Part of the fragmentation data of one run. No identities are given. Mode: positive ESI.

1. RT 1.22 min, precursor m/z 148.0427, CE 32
58.995:13 84.043:12 84.960:43 86.990:19 97.007:16 102.037:23 102.092:17 103.939:36 106.992:18 111.023:30 121.028:35 125.003:15 130.025:13 130.086:12 131.016:22 148.040:100

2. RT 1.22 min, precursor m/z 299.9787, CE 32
69.070:4 73.047:8 74.047:4 75.011:4 131.961:3 136.976:3 169.035:4 227.958:4 237.943:4 266.020:30 267.949:8 268.004:18 269.996:6 281.980:7 282.052:100 283.033:5 284.032:60 285.960:11 286.025:12

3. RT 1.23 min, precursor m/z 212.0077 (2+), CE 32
101.997:25 111.001:21 115.995:12 125.000:28 134.005:58 135.002:39 144.007:49 146.003:9 147.991:61 149.990:11 156.997:89 158.996:32 170.994:10 179.185:9 180.000:100 180.502:11 181.917:10 181.998:14 184.977:11 189.006:13 230.000:10 248.991:15

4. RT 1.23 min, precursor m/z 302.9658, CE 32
135.002:100 241.951:85 249.024:49 266.943:71 284.955:58

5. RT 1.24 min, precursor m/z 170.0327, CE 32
63.059:3 101.997:8 111.003:8 117.001:5 126.030:7 127.033:29 129.002:12 138.008:13 141.041:20 142.044:100 146.996:4 153.012:41 157.018:4

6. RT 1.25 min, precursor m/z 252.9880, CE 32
84.960:46 190.200:14 206.987:15 224.995:32 243.002:100

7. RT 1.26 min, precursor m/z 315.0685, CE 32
94.063:10 100.949:11 223.064:23 225.043:16 301.059:27 301.871:11 315.073:100

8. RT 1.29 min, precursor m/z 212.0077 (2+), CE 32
135.001:26 156.997:46 158.995:31 159.208:26 179.998:47 181.917:100 195.077:27 199.926:31

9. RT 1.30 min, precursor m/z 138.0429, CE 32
68.997:100 95.045:36 96.045:94 110.035:42 110.060:48 111.008:95 111.038:99 120.038:97 121.028:65

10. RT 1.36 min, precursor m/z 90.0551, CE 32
70.065:5 71.930:5 72.081:100 72.937:29

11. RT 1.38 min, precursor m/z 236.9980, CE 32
73.046:21 84.960:8 90.977:7 91.056:6 107.052:9 132.988:34 147.002:6 161.012:12 174.953:23 188.969:21 192.966:37 204.964:22 206.980:43 207.069:15 208.881:6 208.960:8 218.939:6 218.980:15 222.976:45 223.063:100 225.082:7 237.001:31

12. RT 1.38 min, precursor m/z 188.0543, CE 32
81.945:16 116.965:18 117.966:17 132.956:16 155.979:21 170.013:37 173.994:100

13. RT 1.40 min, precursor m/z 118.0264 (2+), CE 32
56.942:21 58.066:6 59.073:8 72.081:50 72.937:10 74.097:10 74.953:20 90.948:11 99.936:2 100.112:100 100.932:7

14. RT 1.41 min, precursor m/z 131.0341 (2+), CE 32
54.947:3 55.935:2 70.942:2 72.957:2 84.044:29 84.960:38 85.048:100 86.096:3 88.076:3 88.952:2 102.969:5 112.971:2

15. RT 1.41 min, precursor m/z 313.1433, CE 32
91.054:43 149.023:24 155.975:44 201.984:7 221.001:20 239.011:100 267.005:40 277.095:6 281.050:12 283.028:9 285.015:66 297.047:6 299.061:75

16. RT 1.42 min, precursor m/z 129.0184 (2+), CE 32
84.044:100

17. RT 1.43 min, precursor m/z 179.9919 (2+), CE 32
84.960:35 88.952:14 90.948:18 103.939:76 105.033:20 134.097:39 147.966:100 152.071:18 161.948:19 162.015:23 165.976:21 172.631:15 236.057:17

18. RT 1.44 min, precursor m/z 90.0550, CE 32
70.065:4 71.930:5 72.081:100 72.937:27

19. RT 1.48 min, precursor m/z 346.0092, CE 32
112.100:100 116.950:27 302.020:78

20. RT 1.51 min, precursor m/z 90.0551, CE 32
70.065:5 71.929:5 72.081:100 72.937:31

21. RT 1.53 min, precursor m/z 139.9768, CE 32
74.096:100 96.078:27 114.089:19 130.981:7

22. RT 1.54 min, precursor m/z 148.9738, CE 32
55.935:25 67.914:5 71.929:8 72.937:13 73.947:5 78.997:15 84.960:85 90.948:8 93.012:16 93.034:9 97.008:21 102.970:8 105.935:78 106.942:6 106.992:61 111.023:91 121.008:19 121.027:100 121.064:11 123.946:25 125.002:56 139.018:20

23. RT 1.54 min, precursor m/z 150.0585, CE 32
55.935:29 56.942:11 71.929:15 72.937:32 73.945:6 74.953:16 86.953:9 88.932:7 88.968:22 89.940:9 90.948:18 100.932:7 102.947:7 104.052:5 104.963:44 105.935:100 117.933:7 118.943:19 122.974:5 123.945:19 130.943:6 132.958:10

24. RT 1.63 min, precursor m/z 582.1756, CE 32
56.047:24 317.490:27 401.104:100

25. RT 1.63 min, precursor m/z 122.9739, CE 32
53.039:7 95.049:100

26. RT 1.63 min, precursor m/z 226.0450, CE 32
90.976:1 117.988:1 181.917:3 199.926:1 208.032:3 210.024:1 211.927:1 212.006:1 226.043:100

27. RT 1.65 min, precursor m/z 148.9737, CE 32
55.935:24 65.039:10 71.930:11 72.937:12 78.997:17 84.960:77 93.012:16 93.033:13 97.007:20 102.970:5 105.935:75 106.992:47 111.023:87 118.941:6 121.008:19 121.028:100 121.064:11 123.946:28 125.003:51 139.018:22

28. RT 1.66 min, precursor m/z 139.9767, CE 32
74.096:100 96.078:29 112.038:3 114.089:15 130.982:4

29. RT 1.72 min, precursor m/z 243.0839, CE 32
84.960:16 100.112:10 104.107:25 117.025:9 134.905:9 182.907:13 183.913:18 184.913:29 184.970:13 196.918:18 200.919:9 228.947:10 229.003:36 241.116:10 243.084:100

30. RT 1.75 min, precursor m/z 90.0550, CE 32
70.065:5 71.929:4 72.081:100 72.937:28

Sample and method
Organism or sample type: Homo sapiens
Acquired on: Thermo Q Exactive HF-X Orbitrap
Study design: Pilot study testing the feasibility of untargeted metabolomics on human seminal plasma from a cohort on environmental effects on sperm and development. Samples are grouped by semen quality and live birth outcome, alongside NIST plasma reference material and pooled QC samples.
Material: NIST SRM 1950 blood plasma
Run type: standard
This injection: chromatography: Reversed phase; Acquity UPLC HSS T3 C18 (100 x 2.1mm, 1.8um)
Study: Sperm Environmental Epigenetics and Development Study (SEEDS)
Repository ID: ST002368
